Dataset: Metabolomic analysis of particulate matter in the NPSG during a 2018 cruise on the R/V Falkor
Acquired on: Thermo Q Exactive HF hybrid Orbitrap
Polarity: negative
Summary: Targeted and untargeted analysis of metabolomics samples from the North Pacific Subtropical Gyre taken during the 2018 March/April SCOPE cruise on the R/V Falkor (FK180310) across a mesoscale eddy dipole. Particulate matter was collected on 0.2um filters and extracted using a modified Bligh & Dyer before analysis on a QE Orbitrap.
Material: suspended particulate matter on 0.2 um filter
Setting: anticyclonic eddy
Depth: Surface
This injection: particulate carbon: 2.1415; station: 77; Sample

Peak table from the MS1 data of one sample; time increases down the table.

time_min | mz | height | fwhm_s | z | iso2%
0.08 | 110.024 | 5.8e5 | 4 | - | -
0.08 | 72.008 | 5.7e5 | 14 | - | -
0.08 | 100.039 | 5.0e5 | 7 | - | -
0.08 | 112.039 | 5.0e5 | 5 | - | -
0.08 | 126.030 | 4.9e5 | 4 | - | -
0.08 | 154.061 | 3.9e5 | 4 | - | -
0.08 | 173.082 | 3.7e5 | 4 | - | -
0.08 | 128.034 | 3.7e5 | 4 | - | -
0.08 | 96.969 | 3.5e5 | 21 | - | -
0.08 | 155.035 | 3.3e5 | 4 | - | -
0.08 | 183.067 | 3.1e5 | 6 | - | -
0.08 | 143.035 | 2.8e5 | 4 | - | -
0.08 | 169.051 | 2.7e5 | 4 | - | -
0.08 | 63.991 | 2.6e5 | 4 | - | -
0.08 | 100.925 | 2.3e5 | 4 | - | -
0.08 | 165.041 | 2.3e5 | 4 | - | -
0.08 | 297.243 | 2.0e5 | 4 | - | -
0.08 | 62.984 | 1.8e5 | 5 | - | -
0.08 | 92.995 | 1.8e5 | 6 | - | -
0.08 | 99.008 | 1.4e5 | 4 | - | -
0.08 | 231.006 | 1.3e5 | 5 | - | -
0.08 | 148.015 | 1.3e5 | 4 | - | -
0.10 | 94.994 | 1.5e5 | 9 | - | -
0.12 | 94.992 | 5.9e5 | 6 | - | -
0.12 | 96.987 | 4.9e5 | 3 | - | -
0.12 | 178.902 | 3.8e5 | 4 | - | -
0.14 | 246.930 | 5.3e5 | 5 | - | -
0.14 | 121.028 | 4.0e5 | 15 | - | -
0.14 | 144.974 | 3.8e5 | 4 | - | -
0.14 | 336.328 | 2.9e5 | 5 | - | -
0.14 | 89.023 | 2.7e5 | 7 | - | -
0.14 | 137.023 | 1.3e5 | 13 | - | -
0.15 | 83.049 | 1.2e5 | 8 | - | -
0.17 | 195.905 | 5.3e5 | 15 | - | -
0.17 | 117.018 | 4.5e5 | 21 | - | -
0.17 | 112.984 | 3.5e5 | 24 | - | -
0.17 | 115.003 | 3.3e5 | 27 | - | -
0.17 | 101.023 | 2.7e5 | 26 | - | -
0.17 | 243.087 | 1.6e5 | 21 | - | -
0.17 | 200.173 | 1.1e5 | 5 | - | -
0.18 | 61.027 | 3.0e5 | 23 | - | -
0.20 | 60.957 | 3.0e5 | 9 | - | -
0.20 | 331.000 | 2.0e5 | 43 | - | -
0.20 | 266.905 | 2.0e5 | 9 | - | -
0.20 | 60.973 | 1.9e5 | 9 | - | -
0.20 | 61.009 | 1.7e5 | 9 | - | -
0.22 | 283.119 | 1.1e5 | 8 | - | -
0.23 | 105.959 | 4.5e5 | 167 | - | -
0.23 | 116.933 | 3.5e5 | 56 | - | -
0.23 | 192.911 | 2.3e5 | 11 | - | -
0.23 | 199.133 | 1.7e5 | 5 | - | -
0.23 | 213.073 | 1.4e5 | 8 | - | -
0.23 | 272.883 | 1.4e5 | 26 | - | -
0.25 | 60.869 | 5.1e5 | 7 | - | -
0.25 | 227.395 | 2.4e5 | 7 | - | -
0.25 | 231.123 | 1.3e5 | 10 | - | -
0.25 | 260.122 | 1.1e5 | 22 | - | -
0.26 | 123.044 | 1.4e5 | 7 | - | -
0.28 | 166.054 | 6.6e5 | 459 | - | -
0.28 | 389.182 | 1.6e5 | 10 | - | -
0.28 | 365.182 | 1.2e5 | 17 | - | -
0.28 | 122.060 | 1.1e5 | 7 | - | -
0.29 | 61.003 | 2.1e5 | 9 | - | -
0.29 | 60.016 | 1.9e5 | 20 | - | -
0.29 | 345.156 | 1.8e5 | 6 | - | -
0.29 | 122.035 | 1.6e5 | 6 | - | -
0.29 | 393.214 | 1.2e5 | 6 | - | -
0.31 | 349.187 | 1.8e5 | 26 | - | -
0.32 | 257.140 | 1.9e5 | 19 | - | -
0.34 | 60.967 | 6.1e5 | 11 | - | -
0.34 | 229.144 | 1.6e5 | 13 | - | -
0.34 | 111.044 | 1.4e5 | 19 | - | -
0.34 | 261.098 | 9.8e4 | 16 | - | -
0.37 | 119.034 | 1.5e5 | 19 | - | -
0.37 | 158.007 | 1.4e5 | 16 | - | -
0.39 | 114.935 | 6.6e5 | 59 | - | -
0.39 | 60.869 | 4.9e5 | 8 | - | -
0.39 | 169.086 | 1.4e5 | 19 | - | -
0.39 | 166.050 | 1.4e5 | 18 | - | -
0.39 | 151.039 | 1.2e5 | 7 | - | -
0.40 | 78.918 | 1.4e5 | 15 | - | -
0.40 | 134.960 | 1.3e5 | 19 | - | -
0.40 | 200.173 | 1.2e5 | 23 | - | -
0.42 | 60.957 | 3.0e5 | 10 | - | -
0.42 | 373.187 | 1.7e5 | 38 | - | -
0.42 | 261.134 | 1.0e5 | 12 | - | -
0.45 | 73.028 | 6.6e5 | 46 | - | -
0.45 | 101.060 | 3.9e5 | 89 | - | -
0.45 | 188.939 | 1.5e5 | 19 | - | -
0.46 | 227.387 | 2.0e5 | 10 | - | -
0.46 | 277.166 | 1.3e5 | 30 | - | -
0.46 | 393.213 | 1.3e5 | 11 | - | -
0.48 | 231.124 | 1.3e5 | 5 | - | -
0.49 | 60.869 | 5.0e5 | 7 | - | -
0.49 | 150.055 | 1.3e5 | 6 | - | -
0.49 | 137.940 | 1.3e5 | 33 | - | -
0.49 | 125.060 | 1.2e5 | 29 | - | -
0.49 | 139.075 | 1.0e5 | 6 | - | -
0.51 | 138.019 | 9.9e4 | 7 | - | -
0.53 | 61.009 | 1.9e5 | 24 | - | -
